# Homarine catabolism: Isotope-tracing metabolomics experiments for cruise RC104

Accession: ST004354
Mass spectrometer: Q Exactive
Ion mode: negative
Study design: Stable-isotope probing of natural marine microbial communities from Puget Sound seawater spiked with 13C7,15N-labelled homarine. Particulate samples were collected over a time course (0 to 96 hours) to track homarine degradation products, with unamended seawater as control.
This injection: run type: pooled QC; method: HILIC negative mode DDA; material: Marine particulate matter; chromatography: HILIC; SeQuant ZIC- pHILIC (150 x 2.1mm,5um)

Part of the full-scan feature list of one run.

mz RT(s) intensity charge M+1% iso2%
125.9897 491 1.8e4 - - -
164.0456 491 1.6e4 - - -
89.0133 491 1.5e4 - - -
209.9684 492 6.9e4 - - -
146.9723 492 4.4e4 - - -
161.0446 492 4.0e4 - - -
159.8859 492 3.8e4 - - -
144.9567 492 3.0e4 - - -
164.9705 492 2.9e4 - - -
106.9796 492 2.3e4 - - -
162.0412 492 1.7e4 - - -
150.0163 494 3.8e4 - - -
204.9632 494 2.3e4 - - -
159.0766 494 1.6e4 - - -
186.9050 494 1.2e4 - - -
61.0167 495 4.3e4 - - -
211.2805 495 4.0e4 - - -
61.0364 495 1.8e4 - - -
190.0091 495 1.7e4 - - -
191.0190 495 1.6e4 - - -
180.9481 495 1.5e4 - - -
148.0428 496 2.7e4 - - -
122.9746 496 1.9e4 - - -
129.0311 496 1.9e4 - - -
144.0656 496 1.5e4 - - -
170.9961 498 7.7e4 - - -
133.0509 498 6.4e4 - - -
100.0027 498 1.6e4 - - -
168.0145 498 1.3e4 - - -
135.0347 498 1.2e4 - - -
95.9789 499 9.1e4 - - -
139.0155 499 4.6e4 - - -
129.0182 499 1.8e4 - - -
125.8992 499 1.7e4 - - -
311.1688 499 1.3e4 - - -
116.8984 499 1.3e4 - - -
61.0361 500 3.2e4 - - -
210.0780 500 1.8e4 - - -
208.1100 500 1.6e4 - - -
92.9277 500 1.4e4 - - -
154.0499 501 2.3e4 - - -
136.8621 501 1.6e4 - - -
183.9922 501 1.3e4 - - -
194.0303 501 1.2e4 - - -
121.0283 503 2.4e4 - - -
161.8841 503 1.6e4 - - -
115.0501 503 1.3e4 - - -
248.9731 503 1.2e4 - - -
136.0394 504 1.1e5 - - -
61.0169 504 6.3e4 - - -
212.2371 504 1.8e4 - - -
225.9430 504 1.4e4 - - -
172.9571 506 5.4e4 - - -
68.0129 506 5.2e4 - - -
212.0176 506 3.8e4 - - -
66.0085 506 2.6e4 - - -
76.9868 506 2.0e4 - - -
158.0464 506 1.7e4 - - -
166.0614 506 1.5e4 - - -
117.0182 506 1.4e4 - - -
191.0933 506 1.2e4 - - -
176.0321 507 1.5e4 - - -
135.0666 509 1.8e4 - - -
119.0338 509 1.5e4 - - -
203.0821 511 2.0e4 - - -
345.1304 512 2.9e4 - - -
146.0449 512 2.8e4 - - -
114.9005 512 2.8e4 - - -
222.9109 512 2.0e4 - - -
211.9120 512 1.5e4 - - -
227.2012 512 1.5e4 - - -
246.9296 514 3.4e4 - - -
143.9146 514 3.1e4 - - -
61.0035 514 1.4e4 - - -
325.1843 514 1.3e4 - - -
141.0004 515 7.2e4 - - -
112.9844 515 2.5e4 - - -
134.8651 515 1.9e4 - - -
61.0031 515 1.5e4 - - -
181.9580 515 1.3e4 - - -
121.0508 517 8.1e4 - - -
122.0348 517 7.7e4 - - -
159.0667 517 6.1e4 - - -
107.0239 517 6.1e4 - - -
147.0666 517 4.7e4 - - -
189.0775 517 4.1e4 - - -
61.0173 517 3.7e4 - - -
187.0618 517 2.7e4 - - -
198.0780 517 2.6e4 - - -
183.0668 517 2.1e4 - - -
160.0507 517 2.0e4 - - -
119.0603 517 1.9e4 - - -
174.0776 517 1.8e4 - - -
98.0347 517 1.5e4 - - -
151.0503 517 1.3e4 - - -
120.0555 518 1.1e5 - - -
148.0506 518 1.1e5 - - -
136.0505 518 1.1e5 - - -
130.0399 518 1.0e5 - - -
131.0352 518 9.7e4 - - -
